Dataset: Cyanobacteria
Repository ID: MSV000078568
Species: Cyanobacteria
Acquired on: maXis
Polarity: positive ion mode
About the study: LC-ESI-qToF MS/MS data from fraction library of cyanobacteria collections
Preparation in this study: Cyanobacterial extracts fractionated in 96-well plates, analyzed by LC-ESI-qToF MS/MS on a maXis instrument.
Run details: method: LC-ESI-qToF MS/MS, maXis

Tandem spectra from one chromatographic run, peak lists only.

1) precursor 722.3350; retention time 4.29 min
180.071|9 247.139|9 279.163|8 353.265|9 373.129|9
436.149|14 478.218|9 479.234|9 511.347|10 536.195|29
537.230|12 575.265|18 577.276|9 593.237|14 594.228|13
595.234|12 619.234|25 620.238|9 621.244|11 637.247|100
638.248|23 639.246|27 640.250|11 651.248|10 685.331|8
695.304|9 702.328|9 719.358|9

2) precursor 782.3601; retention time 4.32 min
116.070|19 240.126|21 400.044|25 402.038|20 402.075|46
403.075|28 404.072|100 406.073|49 440.280|20 551.264|25
583.197|19 595.235|57 597.236|30 637.261|24 639.258|23
678.283|27 680.298|56 681.286|22 682.298|22 683.296|26
697.274|30 698.274|22 699.259|25 738.325|24 766.356|20
768.365|19 778.245|23 778.327|23

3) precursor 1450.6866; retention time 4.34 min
734.303|100 735.306|59 736.301|68 737.302|28 738.303|8
739.307|1 750.271|1 752.281|1 1445.614|3 1446.622|4
1447.629|5 1448.611|4

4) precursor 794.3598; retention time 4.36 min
321.140|9 410.112|7 454.104|7 463.128|8 464.198|6
488.128|7 497.184|8 595.242|6 622.182|14 633.258|12
637.249|9 648.248|8 649.279|7 651.262|11 652.262|11
692.292|100 693.293|25 694.290|18 695.282|8 724.286|13
734.296|16 735.328|6 751.276|6 751.782|8 752.317|7
776.302|6 777.393|6 792.807|8

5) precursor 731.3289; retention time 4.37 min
249.080|13 293.086|10 321.140|12 436.149|15 479.198|12
551.211|11 567.172|12 575.260|10 597.270|10 601.271|10
637.250|27 638.245|14 662.240|26 663.248|15 680.288|16
682.288|15 690.278|100 691.278|26 692.272|38 694.303|15
696.285|11 706.241|9 706.308|22 708.243|15 710.286|14
712.314|15 716.294|34 729.297|10

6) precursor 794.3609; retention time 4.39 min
197.116|7 224.043|6 241.098|6 408.237|6 510.188|7
622.182|14 624.183|8 633.252|6 634.259|9 641.285|8
648.262|10 650.260|6 651.266|14 652.271|10 653.258|14
692.291|100 693.294|31 694.293|36 695.290|21 697.269|8
706.235|7 724.269|8 734.301|12 750.286|10 751.295|11
776.304|8 776.406|11 792.316|10

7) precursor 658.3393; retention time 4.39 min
142.055|13 166.049|11 166.084|11 185.056|15 190.096|8
211.036|8 216.136|12 224.041|11 225.113|11 230.150|11
244.132|9 245.134|8 256.023|8 276.158|8 281.112|8
286.147|10 292.111|17 322.121|17 599.281|10 610.266|8
624.282|8 626.283|100 627.289|30 628.280|22 629.293|18
640.301|11 642.311|8 643.312|10

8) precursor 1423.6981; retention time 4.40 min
479.198|18 630.276|8 662.284|33 663.283|19 664.281|17
680.293|48 681.297|22 682.297|10 683.279|10 694.310|35
695.316|8 696.315|19 697.313|10 712.322|100 713.321|34
714.249|8 714.316|40 715.319|18 722.302|98 723.306|50
724.304|66 725.314|17 726.305|8 734.298|51 735.309|11
736.302|20 737.309|9 1421.616|11

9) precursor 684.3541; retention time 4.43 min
140.074|10 141.067|10 142.049|11 156.102|15 163.122|10
172.095|16 220.169|20 226.045|15 244.132|22 249.169|11
280.078|18 280.111|20 282.101|17 300.158|22 319.205|10
328.178|13 336.128|10 338.126|13 356.148|11 441.137|10
497.238|11 611.267|11 652.303|100 653.302|23 654.291|31
655.302|19 681.383|52 682.388|46

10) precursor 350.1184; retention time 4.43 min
109.099|23 113.110|35 129.070|32 143.029|28 176.063|25
177.927|37 218.066|24 246.212|21 264.089|25 273.186|27
275.025|20 277.128|23 280.108|26 306.111|24 307.045|24
310.135|19 312.130|27 313.131|18 314.126|53 314.183|22
321.117|24 325.968|25 343.998|27 347.258|26 348.090|100

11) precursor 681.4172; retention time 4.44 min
62.947|16 156.042|15 156.102|17 174.114|16 187.109|36
191.149|16 220.169|37 224.048|15 239.177|17 240.080|16
241.185|15 248.158|52 252.120|15 266.174|19 267.115|16
289.155|25 332.958|19 336.134|34 348.234|16 350.105|23
352.099|76 452.287|23 486.298|22 652.301|100 652.865|15
653.312|35 654.295|42 663.272|19

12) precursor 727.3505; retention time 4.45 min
219.016|6 249.084|11 311.093|8 355.280|8 396.030|10
398.035|8 408.157|10 568.242|14 569.248|8 609.269|8
627.266|7 638.250|9 639.240|18 651.252|7 652.277|6
663.271|6 665.283|10 670.253|7 676.258|7 680.287|9
681.306|6 688.342|6 694.275|6 706.310|11 707.307|7
708.310|9 724.317|100 725.319|75
